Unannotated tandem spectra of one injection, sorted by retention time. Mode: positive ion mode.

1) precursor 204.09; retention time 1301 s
VS (> 60 %): m/z 186.0332
S (25–60 %): m/z 125.9126; 167.9547; 204.0906
M (5–25 %): m/z 138.0685; 144.0770; 162.0696; 176.1378; 188.9272
W (≤ 5 %): m/z 134.0619; 147.1394; 148.1581; 163.2037; 175.1382

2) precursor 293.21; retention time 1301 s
VS (> 60 %): m/z 275.1070
M (5–25 %): m/z 219.0550; 220.1312; 237.2040; 247.0955; 248.9908; 257.2113; 261.1475; 276.1688
W (≤ 5 %): m/z 166.1808; 204.2017; 205.0948; 215.1554; 223.1121; 233.1815; 235.2509; 239.0390; 243.1557; 248.1929; 251.0731; 265.1176; 274.2650

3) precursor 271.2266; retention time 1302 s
VS (> 60 %): m/z 253.0941
M (5–25 %): m/z 225.0836; 229.2220; 235.0648; 239.1407; 243.2086; 254.1130
W (≤ 5 %): m/z 201.0829; 215.1905; 217.2167

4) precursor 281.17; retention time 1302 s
VS (> 60 %): m/z 263.0282
M (5–25 %): m/z 221.0904; 225.1406; 235.1922; 237.1965; 239.2590; 245.0108; 252.9792; 264.2102
W (≤ 5 %): m/z 155.0839; 165.1366; 167.1778; 193.1305; 199.0822; 211.0295; 216.9966; 236.0716; 249.2506; 251.2170; 262.1968; 264.8336; 272.7923

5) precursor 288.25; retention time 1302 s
VS (> 60 %): m/z 270.1967
S (25–60 %): m/z 271.1499
M (5–25 %): m/z 161.0452; 190.9782; 227.1930; 228.0430; 228.9624; 230.0371; 242.0888; 244.1829; 245.1160; 246.1553; 252.0762; 258.1914; 260.2463
W (≤ 5 %): m/z 106.0501; 197.1981; 203.2223; 215.0789; 216.1543; 231.1736; 256.0391

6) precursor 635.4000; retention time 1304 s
VS (> 60 %): m/z 463.2193; 617.1219
S (25–60 %): m/z 617.8831
M (5–25 %): m/z 273.1044; 337.1356; 419.0824; 460.3013; 464.2938; 517.2322; 520.4875; 537.0255; 554.8192; 559.5068; 563.2249; 573.6411; 591.4359; 592.3309; 598.8091; 599.4167; 604.9875; 618.5229
W (≤ 5 %): m/z 465.9514

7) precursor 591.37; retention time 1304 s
VS (> 60 %): m/z 591.3788
S (25–60 %): m/z 419.1593
M (5–25 %): m/z 420.2965; 573.1226
W (≤ 5 %): m/z 314.9413; 320.1122; 375.2275; 393.1702; 425.1088; 463.1609; 464.3091; 474.5384; 485.3951; 503.1999; 509.2124; 510.8855; 528.1562; 548.4544; 549.1942; 550.1092; 555.1255; 572.5003

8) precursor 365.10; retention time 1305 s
VS (> 60 %): m/z 347.1011
S (25–60 %): m/z 220.0700; 346.2644
M (5–25 %): m/z 119.0311; 161.0457; 187.1395; 201.1870; 223.2424; 230.2568; 231.1583; 232.0973; 263.0709; 285.3239; 305.0673; 306.2201; 318.1639; 318.9958; 320.2322; 328.1532; 329.2049; 344.1318; 348.0766

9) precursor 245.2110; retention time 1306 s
VS (> 60 %): m/z 227.1116
M (5–25 %): m/z 189.0679; 199.1972; 217.0887
W (≤ 5 %): m/z 161.1831; 171.0622; 186.9020; 203.1409; 228.1483

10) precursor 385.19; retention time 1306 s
VS (> 60 %): m/z 349.0097; 367.0127
M (5–25 %): m/z 277.1845; 313.1143; 330.9971
W (≤ 5 %): m/z 258.0836; 295.3419; 297.2577; 305.3138; 321.2169; 322.0804; 323.1040; 339.2090; 339.9774; 341.1174; 343.2242; 348.0745; 357.0211; 366.3908

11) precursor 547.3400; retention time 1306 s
VS (> 60 %): m/z 375.1742
S (25–60 %): m/z 529.3322
M (5–25 %): m/z 331.2099; 335.3226; 376.3329; 459.2253; 487.3212; 492.9403; 502.3259; 503.1927; 504.3508; 511.0993; 528.8276
W (≤ 5 %): m/z 319.3646; 401.2468; 419.0467; 429.2582; 467.0418; 473.1753; 484.2992; 485.9818; 501.2124

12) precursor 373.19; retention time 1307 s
VS (> 60 %): m/z 335.1976
S (25–60 %): m/z 336.2384
M (5–25 %): m/z 337.1599; 355.1568
W (≤ 5 %): m/z 295.1433; 327.1922; 354.1265

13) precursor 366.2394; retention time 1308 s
VS (> 60 %): m/z 348.1785; 349.0331
M (5–25 %): m/z 220.7853; 293.0104; 303.0354; 320.1493; 321.0998; 322.2289; 322.9999; 330.1762; 331.0277; 334.9198; 338.2231; 347.3550; 366.2412
W (≤ 5 %): m/z 199.2020; 267.1456; 294.3150; 302.0383; 304.1742; 305.3091; 324.0753

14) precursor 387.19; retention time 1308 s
VS (> 60 %): m/z 351.1317; 368.9679
S (25–60 %): m/z 277.1445
M (5–25 %): m/z 261.2873; 312.9639; 331.1154; 333.1508; 342.1225; 345.1050
W (≤ 5 %): m/z 229.1769; 260.0740; 289.0345; 295.0635; 315.0363; 323.1974; 325.1418; 340.6802; 349.2127; 354.9636; 359.1829; 368.0289; 370.2273

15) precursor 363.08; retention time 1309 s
VS (> 60 %): m/z 230.0640; 345.1274
S (25–60 %): m/z 344.1440
M (5–25 %): m/z 156.0368; 164.9761; 204.9864; 217.0309; 218.1286; 235.0626; 236.0446; 247.0709; 276.2174; 277.0836; 291.2333; 303.2202; 305.1176; 317.1333; 318.1682; 327.2068; 346.0798
W (≤ 5 %): m/z 319.0804; 321.3368

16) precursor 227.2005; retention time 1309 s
VS (> 60 %): m/z 181.0833
S (25–60 %): m/z 163.1424
M (5–25 %): m/z 191.0998; 209.0692
W (≤ 5 %): m/z 109.0038; 125.0267; 168.1037; 171.0664; 199.1032

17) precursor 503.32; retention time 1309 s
VS (> 60 %): m/z 331.2206; 485.0495
S (25–60 %): m/z 375.1479
M (5–25 %): m/z 199.0144; 249.1695; 287.3021; 317.1684; 332.0661; 356.9815; 376.0778; 409.1321; 423.2202; 425.1833; 441.4627; 443.1252; 459.2446; 467.0949; 475.4912; 485.8780
W (≤ 5 %): m/z 353.0445; 437.2867; 470.9733

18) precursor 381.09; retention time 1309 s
VS (> 60 %): m/z 363.0800
M (5–25 %): m/z 235.2107; 248.0871; 278.9676; 307.0727; 321.1348; 335.2549; 336.9518; 345.1315; 362.2058
W (≤ 5 %): m/z 143.0636; 217.1154; 236.2346; 245.2652; 245.9709; 253.1073; 254.2682; 264.9465; 309.0155; 323.2707; 348.8951; 353.1615

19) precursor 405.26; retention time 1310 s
VS (> 60 %): m/z 387.1678
S (25–60 %): m/z 369.0907
M (5–25 %): m/z 243.0311; 261.2026; 345.3294; 359.2336; 360.2281; 388.1232
W (≤ 5 %): m/z 221.0812; 263.1643; 277.1040; 278.2760; 287.0814; 289.0956; 317.0710; 327.2025; 341.2920; 343.2324; 361.1419; 363.1570; 373.2546; 377.3791

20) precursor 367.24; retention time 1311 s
VS (> 60 %): m/z 349.1198
S (25–60 %): m/z 331.0972; 349.9731
M (5–25 %): m/z 203.2083; 239.1098; 277.0428; 285.2200; 287.0223; 307.0996; 309.1765; 321.2959; 322.2553; 335.1236; 339.0982; 340.1524; 348.1687
W (≤ 5 %): m/z 173.1743; 195.0635; 221.0137; 251.0628; 252.9424; 325.0640

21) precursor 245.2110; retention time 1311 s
VS (> 60 %): m/z 228.0225
S (25–60 %): m/z 186.1077; 190.0143; 229.0767
M (5–25 %): m/z 164.0605; 168.0173; 184.1843; 186.9904; 188.1104; 200.0598; 201.0308; 202.1565; 204.1315; 205.1529; 215.0222; 216.2030; 218.0020; 219.2155
W (≤ 5 %): m/z 160.1297; 178.1344; 225.8638; 230.9196

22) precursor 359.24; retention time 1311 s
VS (> 60 %): m/z 341.0965
M (5–25 %): m/z 232.1743; 233.0856; 281.0690; 295.0844; 299.2166; 301.2747; 311.3607; 313.0056; 315.2452; 316.2113; 323.1469; 327.1028; 328.3837; 331.1875; 340.2788; 342.2265
W (≤ 5 %): m/z 231.1890; 241.1773; 285.3051; 314.1238; 317.1365

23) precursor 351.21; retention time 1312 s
VS (> 60 %): m/z 295.1757; 333.0683
M (5–25 %): m/z 297.0545; 315.1732
W (≤ 5 %): m/z 277.2420; 293.0569; 332.0461

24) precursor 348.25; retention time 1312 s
VS (> 60 %): m/z 330.1643
M (5–25 %): m/z 147.0040; 174.1243; 214.1733; 329.1924; 331.0558
W (≤ 5 %): m/z 147.8976; 156.1912; 215.1297; 220.2237; 302.2602; 311.9893

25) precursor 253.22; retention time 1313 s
VS (> 60 %): m/z 235.1424
M (5–25 %): m/z 193.0717; 197.0207; 203.1582; 217.2619
W (≤ 5 %): m/z 125.0847; 137.0574; 143.0572; 147.0334; 157.0385; 169.2073; 177.0130; 181.1371; 183.0102; 207.1502; 211.1903; 221.1359; 225.1127

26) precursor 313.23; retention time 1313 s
VS (> 60 %): m/z 313.2297
S (25–60 %): m/z 295.1287
M (5–25 %): m/z 110.9803; 164.8985; 253.1001; 259.1729; 267.0863; 271.1897; 277.1314; 285.0931; 296.0228
W (≤ 5 %): m/z 128.8926; 149.0294; 187.2114; 225.1563; 227.1235; 231.0420; 239.1517; 255.3148; 257.2038; 258.1336; 269.3099

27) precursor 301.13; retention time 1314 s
VS (> 60 %): m/z 283.0254
S (25–60 %): m/z 201.1030
M (5–25 %): m/z 147.1029; 163.1198; 173.1253; 202.0716; 207.1411; 217.0011; 219.1427; 240.2272; 241.0810; 245.1970; 255.1059; 259.1579; 265.2566; 282.1317; 284.0711; 285.9351
W (≤ 5 %): m/z 175.0259; 200.1081; 256.1411; 257.1355

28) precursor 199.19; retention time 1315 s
VS (> 60 %): m/z 181.0708
S (25–60 %): m/z 157.0340; 171.1389
M (5–25 %): m/z 82.0751; 84.1177; 94.1063; 96.0396; 97.1123; 98.0358; 100.0895; 107.0623; 111.0120; 114.0168; 121.0771; 125.0079; 129.1415; 139.0979; 140.0458; 143.1085; 163.1623; 182.1165; 184.1430

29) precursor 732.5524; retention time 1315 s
VS (> 60 %): m/z 714.0956
M (5–25 %): m/z 227.8945; 312.0747; 476.3077; 478.3355; 479.2566; 481.8029; 496.9339; 524.8384; 549.6612; 573.0429; 576.4026; 603.4086; 606.6547; 644.0506; 668.4709; 686.9235; 687.4487; 688.3698; 696.0006; 697.4844; 702.5338

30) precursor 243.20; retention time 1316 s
VS (> 60 %): m/z 225.0154
M (5–25 %): m/z 187.1573; 189.0458; 199.0173; 201.0903; 207.0677; 215.0728
W (≤ 5 %): m/z 161.1625; 173.2188; 179.2035; 182.9460; 197.0336; 198.1129; 201.9666; 211.1135; 222.0223; 225.9130; 228.1191

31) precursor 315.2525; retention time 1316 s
VS (> 60 %): m/z 297.1157
M (5–25 %): m/z 187.0291; 269.1505; 279.2122
W (≤ 5 %): m/z 241.1428; 255.1101; 259.1431; 270.0693; 271.0416; 287.1462

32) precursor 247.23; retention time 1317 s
VS (> 60 %): m/z 229.0753
S (25–60 %): m/z 107.0172
M (5–25 %): m/z 124.0478; 177.1907; 187.0998; 191.0844; 201.1835; 202.1126; 205.1129; 219.0293; 230.1237
W (≤ 5 %): m/z 84.9921; 88.9978; 136.9940; 163.1422; 188.1339; 203.1952; 204.0757; 211.1906; 214.9879; 216.0398; 216.9033

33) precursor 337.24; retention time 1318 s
VS (> 60 %): m/z 319.1032
M (5–25 %): m/z 291.0331; 292.0133; 301.2219; 320.1212
W (≤ 5 %): m/z 102.9740; 193.1209; 217.1193; 230.9441; 234.9812; 249.1886; 263.2122; 276.8247; 277.3433; 278.2550; 279.2534; 281.0419; 283.1237; 293.1340; 294.9398; 305.0688; 309.0457

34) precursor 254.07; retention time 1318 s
VS (> 60 %): m/z 236.1333
S (25–60 %): m/z 148.1432; 235.0784; 254.0674
M (5–25 %): m/z 87.9882; 102.0779; 130.1617; 147.1509; 162.0739; 167.1566; 169.9523; 180.0271; 182.1011; 183.1172; 194.0489; 197.0949; 198.0559; 203.2551; 208.1897; 217.2318; 218.1022; 237.0696

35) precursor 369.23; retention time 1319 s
VS (> 60 %): m/z 351.0773
M (5–25 %): m/z 242.1909; 287.1003; 309.1444; 323.1485; 327.3231; 333.1060; 350.2268; 352.1206
W (≤ 5 %): m/z 165.1685; 203.0670; 239.2942; 241.1707; 251.1705; 308.0926; 311.2666; 313.1246; 324.0262; 325.1829; 332.2103; 334.0929; 337.0643

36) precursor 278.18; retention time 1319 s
VS (> 60 %): m/z 222.0297
S (25–60 %): m/z 221.0688; 260.0725
M (5–25 %): m/z 174.1487; 218.0887; 219.2283; 232.0874; 236.0411
W (≤ 5 %): m/z 150.1185; 166.0699; 167.0751; 178.1770; 181.1340; 191.0080; 200.9643; 203.9529; 234.0231; 235.1269; 242.2424; 246.2022; 261.0878; 268.9712

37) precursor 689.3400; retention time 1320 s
VS (> 60 %): m/z 671.3083
S (25–60 %): m/z 561.1638; 591.2377; 643.3588; 645.3312; 653.3959
M (5–25 %): m/z 306.1079; 405.1299; 424.9264; 445.3293; 501.0912; 529.2385; 550.9839; 561.9323; 581.3463; 582.4630; 589.3259; 625.1556; 627.2761; 630.3784; 632.0742; 646.0662

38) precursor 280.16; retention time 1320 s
VS (> 60 %): m/z 166.9111; 167.9922
S (25–60 %): m/z 148.9638; 150.0232
M (5–25 %): m/z 252.2201; 262.0243
W (≤ 5 %): m/z 113.0697; 113.9600; 220.0176; 238.1390; 244.2146; 261.0788

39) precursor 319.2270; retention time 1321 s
VS (> 60 %): m/z 302.1297
S (25–60 %): m/z 188.1138
M (5–25 %): m/z 180.1473; 206.1309; 274.1499
W (≤ 5 %): m/z 131.0827; 144.9738; 146.1348; 157.0080; 230.1884; 232.2127; 260.0283; 264.2339; 278.2606; 284.2010; 303.0177

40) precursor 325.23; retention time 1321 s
VS (> 60 %): m/z 269.1513; 307.1071
M (5–25 %): m/z 249.0338; 261.0276; 265.0648; 267.2621; 268.0761; 279.1763; 289.1149; 297.1305; 308.0712
W (≤ 5 %): m/z 201.1386; 213.1452; 221.0946; 236.2684; 238.2709; 243.1153; 245.0372; 262.1696; 266.1095; 281.2570

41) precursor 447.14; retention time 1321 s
VS (> 60 %): m/z 429.1247
S (25–60 %): m/z 428.3741
M (5–25 %): m/z 255.2675; 301.2896; 411.2397
W (≤ 5 %): m/z 293.2102; 302.1969; 319.0236; 373.2367; 382.9138; 386.9061; 389.2968; 401.2545; 402.2286; 403.1809; 415.0581; 430.0076

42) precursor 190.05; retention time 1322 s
VS (> 60 %): m/z 148.9380
M (5–25 %): m/z 148.0802; 171.9659; 173.1530
W (≤ 5 %): m/z 108.1050; 118.9075; 147.0481; 160.9131; 162.1426; 170.8907; 175.0865

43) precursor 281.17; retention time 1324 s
VS (> 60 %): m/z 168.9140
S (25–60 %): m/z 166.9255; 167.9083; 263.1440
M (5–25 %): m/z 148.9651; 149.9398; 150.9367; 221.1357; 245.0882; 249.1385; 253.0600
W (≤ 5 %): m/z 112.9084; 179.0192; 211.1331; 217.1920; 239.0371; 264.2580

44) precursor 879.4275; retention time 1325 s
VS (> 60 %): m/z 446.3969; 600.7701; 843.2128; 847.1320; 861.0315
S (25–60 %): m/z 323.0889; 564.8602; 575.0417; 751.5317; 825.2051
M (5–25 %): m/z 540.8333; 663.0000; 798.5369; 835.4640

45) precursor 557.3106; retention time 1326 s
VS (> 60 %): m/z 539.1688
S (25–60 %): m/z 521.2958; 538.2991
M (5–25 %): m/z 281.0847; 323.2239; 342.0368; 389.2237; 393.0600; 429.1655; 430.3273; 460.2117; 467.3989; 468.2129; 475.1972; 483.2215; 511.3696; 513.2090; 515.0878; 520.3953; 525.0032; 530.1621; 540.2131

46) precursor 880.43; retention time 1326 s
VS (> 60 %): m/z 602.1905; 862.3150
S (25–60 %): m/z 484.0968; 566.1084; 591.9943; 863.3655
M (5–25 %): m/z 292.1176; 294.9953; 308.9664; 332.0764; 367.1107; 392.7855; 494.0901; 532.1940; 672.5045; 844.8843; 845.7797; 852.4609; 877.2299
W (≤ 5 %): m/z 427.8780; 600.8334; 836.6667

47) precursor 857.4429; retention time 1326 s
VS (> 60 %): m/z 579.2480
S (25–60 %): m/z 839.1555
M (5–25 %): m/z 336.8002; 431.0613; 448.5037; 449.1636; 582.2405; 656.4332; 686.1305; 711.2143; 729.2289; 813.0579; 821.5950; 827.2656
W (≤ 5 %): m/z 371.9273; 451.0804; 466.1709; 467.3992; 745.0872; 776.6577; 811.3888; 817.1996

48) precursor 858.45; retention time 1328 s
VS (> 60 %): m/z 579.8720
S (25–60 %): m/z 840.1296
M (5–25 %): m/z 509.4259; 532.3610; 562.6379; 579.0602; 580.5458; 603.2823; 760.0696; 770.2898; 789.4235; 805.1495; 812.3637; 822.1926; 840.6465
W (≤ 5 %): m/z 424.0343; 431.2809; 504.2538; 510.4485; 536.2100; 550.1099; 596.1342

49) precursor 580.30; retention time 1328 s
VS (> 60 %): m/z 301.1626; 302.1967
S (25–60 %): m/z 562.3610
M (5–25 %): m/z 323.2517; 449.2332; 453.1676; 534.3693; 538.9019; 543.9877; 544.9094; 551.1597; 561.5565; 563.2004; 570.7515
W (≤ 5 %): m/z 243.0242; 295.2591; 341.0973; 395.1169; 409.0116; 511.3132; 520.3066; 537.3817

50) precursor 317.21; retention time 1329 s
VS (> 60 %): m/z 271.1141
S (25–60 %): m/z 175.0454
M (5–25 %): m/z 148.9976; 161.0101; 189.0681; 253.1479; 299.1735
W (≤ 5 %): m/z 163.0144; 197.1025; 201.1978; 215.1816; 229.1972; 243.2700

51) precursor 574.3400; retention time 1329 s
VS (> 60 %): m/z 556.1784
S (25–60 %): m/z 447.2408; 495.5516; 530.1996; 531.1963; 539.3803; 557.4435
M (5–25 %): m/z 270.0885; 301.9888; 349.2981; 355.3961; 392.3240; 460.0042; 492.2917; 493.0949; 501.2099; 505.3613; 511.2639; 538.1964; 556.7506; 558.3993; 558.9352

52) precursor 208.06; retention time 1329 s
VS (> 60 %): m/z 190.0183
S (25–60 %): m/z 166.0953
M (5–25 %): m/z 95.9505; 123.9376; 125.1132; 146.9557; 148.1525; 149.0439; 151.1830; 152.1071; 163.0876; 164.1313; 165.2112; 167.0873; 180.0695; 191.1065
W (≤ 5 %): m/z 137.1429; 161.9707; 175.9743; 178.9482; 189.0782; 205.0722

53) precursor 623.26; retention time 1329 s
VS (> 60 %): m/z 475.1072
S (25–60 %): m/z 323.2255
M (5–25 %): m/z 363.1713; 511.2474; 587.8382
W (≤ 5 %): m/z 347.2462; 398.8516; 475.9594; 476.5153; 495.3325; 496.4108; 550.4261; 562.4390; 590.8127; 604.5894; 605.2797; 605.9695

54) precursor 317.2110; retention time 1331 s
VS (> 60 %): m/z 272.1832
S (25–60 %): m/z 300.1772
M (5–25 %): m/z 149.0774; 150.0378; 161.1028; 175.0908; 176.0032; 189.1346; 190.1236; 244.2974; 254.0965; 271.0987
W (≤ 5 %): m/z 164.1952; 198.1355; 202.1702; 212.2451; 218.0061; 258.1592; 272.9876; 282.2404; 290.0933; 301.0489

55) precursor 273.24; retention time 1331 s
VS (> 60 %): m/z 255.1283
M (5–25 %): m/z 191.0694; 199.1163; 200.9702; 202.9510; 211.1094; 213.1155; 214.1212; 215.1584; 216.9809; 227.1391; 228.1641; 229.1704; 231.1558; 235.2421; 237.0407; 245.1762; 256.2631; 258.2977
W (≤ 5 %): m/z 145.9576; 173.1392; 189.1415

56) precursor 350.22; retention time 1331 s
VS (> 60 %): m/z 332.0744
S (25–60 %): m/z 296.2185
M (5–25 %): m/z 278.2383; 291.0604; 304.0746; 309.0214; 314.0970; 332.9590
W (≤ 5 %): m/z 170.9155; 196.1223; 201.0879; 204.0889; 234.2576; 245.1037; 246.0868; 269.0093; 273.3186; 277.1226; 290.1718; 305.0422; 318.0660; 322.3211

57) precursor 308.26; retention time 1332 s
VS (> 60 %): m/z 179.1034
S (25–60 %): m/z 130.0566
M (5–25 %): m/z 290.0997; 291.0365
W (≤ 5 %): m/z 151.0478; 197.0467

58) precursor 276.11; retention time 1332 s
VS (> 60 %): m/z 202.0677; 219.9890
M (5–25 %): m/z 145.9519; 160.0382; 188.0127; 258.1190; 261.1426
W (≤ 5 %): m/z 203.0319; 216.1166; 230.0905; 248.2270

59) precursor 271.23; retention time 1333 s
VS (> 60 %): m/z 235.0944; 253.0700
M (5–25 %): m/z 197.2474; 213.1340; 217.0614; 225.1030; 229.2414; 243.0880
W (≤ 5 %): m/z 156.8707; 167.1328; 169.1386; 171.0777; 183.1855; 187.2315; 201.0971; 207.1693; 212.0175; 215.1542; 227.0328; 228.0156; 239.1277; 254.0860

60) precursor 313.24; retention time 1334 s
VS (> 60 %): m/z 295.1775
M (5–25 %): m/z 242.1349; 253.1528; 267.2261; 271.1063; 277.1131; 285.1478; 296.1063
W (≤ 5 %): m/z 189.2117; 197.1825; 208.8280; 225.2149; 231.0548; 236.9937; 243.1142; 249.1364; 254.2887; 268.1205; 269.2085; 275.3075; 283.1675; 303.6933

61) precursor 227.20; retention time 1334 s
VS (> 60 %): m/z 181.0543
S (25–60 %): m/z 163.1055; 209.0841
M (5–25 %): m/z 167.9883; 191.1909; 195.1619; 199.1882
W (≤ 5 %): m/z 80.9288; 123.1447; 159.0411; 171.0024; 184.9981; 210.0946; 212.1886

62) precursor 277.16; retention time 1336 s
VS (> 60 %): m/z 202.1198; 203.0860; 221.1114
S (25–60 %): m/z 220.0811; 235.1721; 259.0741
M (5–25 %): m/z 145.9675; 147.0397; 160.0440; 188.0230; 189.0433; 217.2078; 231.0719; 262.1513
W (≤ 5 %): m/z 161.1677; 204.2184; 216.2102; 241.1525; 245.1615; 249.1856; 260.2070; 261.0302

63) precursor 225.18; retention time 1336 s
VS (> 60 %): m/z 207.1501
S (25–60 %): m/z 189.1273
M (5–25 %): m/z 95.0789; 151.1049; 164.9995; 168.8972; 179.0492; 182.9082; 184.0544; 208.0991
W (≤ 5 %): m/z 83.0082; 96.8827; 111.0716; 113.0134; 118.9781; 125.0046; 127.0643; 137.1013; 146.9022; 154.8571; 167.1280; 181.0394

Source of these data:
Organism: Spheciospongia vesparium
Mass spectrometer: 7T LTQ FT Ultra, Thermo Fisher Scientific
Material: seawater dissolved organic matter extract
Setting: near-shore hard bottom reef
Method: reverse phase LC, positive ESI, FT-ICR
Treatment: exhalent seawater
Project: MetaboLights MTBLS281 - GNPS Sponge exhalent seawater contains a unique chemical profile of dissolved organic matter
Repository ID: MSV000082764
